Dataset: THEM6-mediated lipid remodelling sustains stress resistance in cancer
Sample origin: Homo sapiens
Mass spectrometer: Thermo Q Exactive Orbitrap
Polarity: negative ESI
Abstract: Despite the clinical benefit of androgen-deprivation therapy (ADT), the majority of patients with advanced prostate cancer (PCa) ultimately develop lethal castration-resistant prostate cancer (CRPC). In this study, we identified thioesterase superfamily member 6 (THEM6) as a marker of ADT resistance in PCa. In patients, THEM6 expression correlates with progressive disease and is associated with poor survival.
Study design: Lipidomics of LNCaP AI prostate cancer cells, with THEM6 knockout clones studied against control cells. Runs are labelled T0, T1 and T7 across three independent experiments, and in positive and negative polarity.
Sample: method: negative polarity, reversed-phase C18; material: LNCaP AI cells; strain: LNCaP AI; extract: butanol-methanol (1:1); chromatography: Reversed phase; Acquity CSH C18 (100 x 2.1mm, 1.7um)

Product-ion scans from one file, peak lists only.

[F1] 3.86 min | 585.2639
mz,intensity
73.024,43
75.912,43
96.960,252
399.173,50
465.305,999
585.262,78

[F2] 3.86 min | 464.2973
mz,intensity
96.960,999

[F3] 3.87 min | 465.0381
mz,intensity
96.960,999

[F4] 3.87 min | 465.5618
mz,intensity
96.960,999

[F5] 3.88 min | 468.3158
mz,intensity
96.960,318
97.959,27
98.956,999
98.964,219
334.804,102
352.814,128
456.462,27

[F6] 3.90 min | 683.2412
mz,intensity
62.901,35
87.882,39
96.969,55
165.003,37
465.305,999
542.048,43
585.264,424
671.072,45

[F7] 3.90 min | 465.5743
mz,intensity
96.960,999

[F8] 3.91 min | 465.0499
mz,intensity
96.960,999

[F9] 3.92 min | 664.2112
mz,intensity
96.970,72
101.956,31
108.959,30
130.038,36
178.884,167
196.895,999
197.895,275
370.829,35
442.507,34

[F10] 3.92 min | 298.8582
mz,intensity
90.862,527
274.101,656
278.149,607
280.811,999

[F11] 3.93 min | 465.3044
mz,intensity
96.960,323
465.305,999

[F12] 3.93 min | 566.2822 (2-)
mz,intensity
96.960,28
98.956,36
180.891,21
352.814,37
370.824,29
466.308,126
467.306,104
468.307,999
469.308,39

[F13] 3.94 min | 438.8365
mz,intensity
50.102,320
66.865,416
78.035,405
78.959,375
80.831,415
84.456,426
96.969,999
188.672,424

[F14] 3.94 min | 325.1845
mz,intensity
52.035,13
183.012,19
325.185,999

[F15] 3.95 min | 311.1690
mz,intensity
54.908,11
95.900,11
168.988,11
183.011,24
247.884,13
311.169,999

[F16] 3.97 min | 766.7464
mz,intensity
64.928,511
65.037,539
89.063,532
96.969,902
158.061,637
194.946,768
352.260,648
436.792,999
454.801,637
472.811,825

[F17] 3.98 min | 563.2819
mz,intensity
96.960,97
465.305,999
466.308,73

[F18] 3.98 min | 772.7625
mz,intensity
96.970,605
424.797,447
442.805,820
460.820,541
478.830,999
576.812,781
645.218,497
697.859,442

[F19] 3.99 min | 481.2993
mz,intensity
62.890,10
68.993,11
77.086,11
96.960,224
98.956,14
248.167,12
476.865,13
481.300,999

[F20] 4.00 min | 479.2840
mz,intensity
96.960,999
99.108,27
129.021,30
235.006,32
479.282,157

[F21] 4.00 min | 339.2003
mz,intensity
96.969,46
129.993,43
134.902,51
190.120,47
277.951,39
339.200,999

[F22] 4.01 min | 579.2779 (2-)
mz,intensity
96.960,31
96.970,40
100.148,29
105.386,31
129.832,30
181.413,33
232.895,27
346.111,31
462.782,60
481.300,999
621.627,34
734.612,33

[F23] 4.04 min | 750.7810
mz,intensity
92.969,182
96.970,422
161.049,205
194.947,244
229.157,252
402.813,261
420.826,761
438.834,478
456.846,999

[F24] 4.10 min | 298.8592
mz,intensity
148.887,682
153.976,727
280.809,999

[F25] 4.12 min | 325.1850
mz,intensity
79.069,8
87.938,9
95.125,9
183.012,21
185.126,11
248.000,10
325.185,999

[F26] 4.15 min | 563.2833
mz,intensity
96.960,85
96.970,30
465.305,999
466.306,57

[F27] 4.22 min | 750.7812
mz,intensity
96.969,453
176.936,158
193.049,122
216.929,140
250.124,129
314.009,116
318.878,170
420.824,165
438.834,252
456.848,999
541.487,120
602.835,125

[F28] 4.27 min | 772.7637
mz,intensity
96.970,904
167.790,827
425.312,715
442.806,999
478.829,819
549.964,849
730.771,741
739.086,750

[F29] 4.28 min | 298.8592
mz,intensity
53.893,642
280.808,999

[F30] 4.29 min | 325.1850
mz,intensity
156.950,9
178.095,10
183.012,16
183.106,10
200.023,10
325.184,999

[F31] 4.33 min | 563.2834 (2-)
mz,intensity
96.960,40
96.969,24
465.305,999
466.307,68

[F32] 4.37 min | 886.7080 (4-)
mz,intensity
295.412,78
462.413,82
494.797,177
538.735,174
552.221,90
556.747,150
574.761,458
592.774,999
668.056,104
690.751,319
1102.523,109
2417.800,126

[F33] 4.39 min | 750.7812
mz,intensity
96.970,848
113.009,150
166.055,204
176.975,160
194.947,247
216.929,169
336.885,222
420.827,943
438.836,305
456.848,999

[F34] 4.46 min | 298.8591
mz,intensity
58.072,952
99.873,999

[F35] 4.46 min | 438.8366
mz,intensity
78.959,242
96.969,999
127.977,197
300.866,477

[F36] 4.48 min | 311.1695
mz,intensity
75.976,9
183.012,41
311.169,999

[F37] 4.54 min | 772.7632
mz,intensity
54.042,145
86.906,215
96.970,320
101.020,191
101.893,181
176.095,212
176.938,245
186.907,253
299.194,215
314.807,212
424.801,311
442.806,999
460.818,323
478.828,325

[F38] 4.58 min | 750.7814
mz,intensity
96.969,296
167.192,130
176.937,125
194.946,285
402.813,146
420.825,625
438.834,245
453.871,126
456.847,999
534.333,127
541.693,166
542.776,139
543.319,128

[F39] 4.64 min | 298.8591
mz,intensity
137.913,980
184.049,999
185.176,816
203.794,840
206.043,774
280.810,955

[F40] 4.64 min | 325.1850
mz,intensity
103.033,9
105.880,8
183.012,17
325.185,999

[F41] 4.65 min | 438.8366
mz,intensity
96.970,999
226.013,194
231.757,167
236.202,194
244.722,182
282.327,190

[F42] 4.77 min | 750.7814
mz,intensity
96.970,460
99.985,113
145.993,114
176.937,191
194.946,206
216.928,192
233.900,119
351.968,120
402.813,122
420.825,496
425.409,131
438.835,231
456.848,999
606.870,133

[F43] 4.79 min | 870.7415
mz,intensity
65.999,487
96.970,586
289.978,512
317.896,573
387.377,544
399.891,614
412.264,608
442.806,999
460.817,708
478.083,651
508.280,658
576.810,823
590.093,543
743.185,525

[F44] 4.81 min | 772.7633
mz,intensity
94.063,451
96.970,570
112.101,483
235.888,491
442.809,947
460.815,999
478.828,923
660.324,541

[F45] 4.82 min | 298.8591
mz,intensity
203.960,999
280.812,957

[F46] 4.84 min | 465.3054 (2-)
mz,intensity
82.736,46
82.845,40
87.518,42
89.078,51
96.960,98
99.712,40
122.918,42
124.176,41
127.911,46
140.372,44
151.524,52
159.523,47
465.303,999

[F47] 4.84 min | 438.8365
mz,intensity
78.959,234
96.970,999
132.099,261
168.926,210
245.291,229
340.202,281
357.409,230
375.072,238
381.873,247

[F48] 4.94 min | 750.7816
mz,intensity
96.969,190
194.946,226
420.825,218
438.836,257
456.845,999
602.412,131

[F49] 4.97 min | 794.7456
mz,intensity
75.874,648
96.970,695
105.041,722
120.902,580
176.938,722
190.120,571
198.770,599
263.136,648
315.819,690
367.128,828
526.744,999
541.285,759
574.214,678
638.442,761

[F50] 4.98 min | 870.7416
mz,intensity
96.969,999
478.829,690
576.806,973
658.621,626

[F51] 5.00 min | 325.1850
mz,intensity
74.038,8
106.065,9
257.973,12
306.821,14
325.185,999

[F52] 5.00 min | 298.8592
mz,intensity
52.198,670
65.930,753
68.367,732
68.569,750
73.130,756
75.308,682
81.423,942
91.199,844
180.454,999
184.230,854
221.445,906

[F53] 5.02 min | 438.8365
mz,intensity
52.076,428
85.864,591
89.106,522
96.970,999
166.837,599
275.897,590
300.866,990
300.990,567
313.782,507
340.206,691
435.233,645

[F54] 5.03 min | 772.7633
mz,intensity
60.942,227
96.969,595
124.977,236
164.849,240
194.947,294
424.798,413
442.216,282
442.807,515
453.239,297
460.817,999
477.474,289
478.833,385
593.177,324

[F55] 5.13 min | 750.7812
mz,intensity
96.970,401
180.964,85
194.947,314
216.929,88
254.932,90
318.878,138
336.887,149
420.825,599
438.835,169
456.846,999

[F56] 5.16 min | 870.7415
mz,intensity
68.972,541
70.001,478
96.970,999
343.193,632
442.805,911
460.814,697
478.825,576
492.850,601
528.498,906
626.821,655
805.609,649

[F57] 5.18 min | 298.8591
mz,intensity
73.899,837
113.133,903
248.188,999

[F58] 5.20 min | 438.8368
mz,intensity
53.038,209
78.959,298
96.970,999
300.866,309

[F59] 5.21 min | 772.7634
mz,intensity
63.086,151
84.043,135
87.877,164
91.011,165
155.817,167
219.045,153
264.185,161
424.797,252
442.808,999
456.838,199
460.818,380
478.829,618

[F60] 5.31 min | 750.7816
mz,intensity
54.903,100
96.970,295
176.937,244
194.947,234
195.085,124
216.929,218
239.067,149
310.780,143
389.394,149
402.811,240
420.827,566
438.834,683
456.846,999
605.284,146
624.832,146
642.719,143
689.950,149

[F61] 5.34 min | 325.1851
mz,intensity
183.012,11
325.185,999

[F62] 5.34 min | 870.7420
mz,intensity
70.973,679
96.969,933
122.021,754
442.810,999
576.801,964

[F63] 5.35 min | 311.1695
mz,intensity
100.116,8
117.035,7
133.919,8
183.013,14
259.823,8
311.169,999
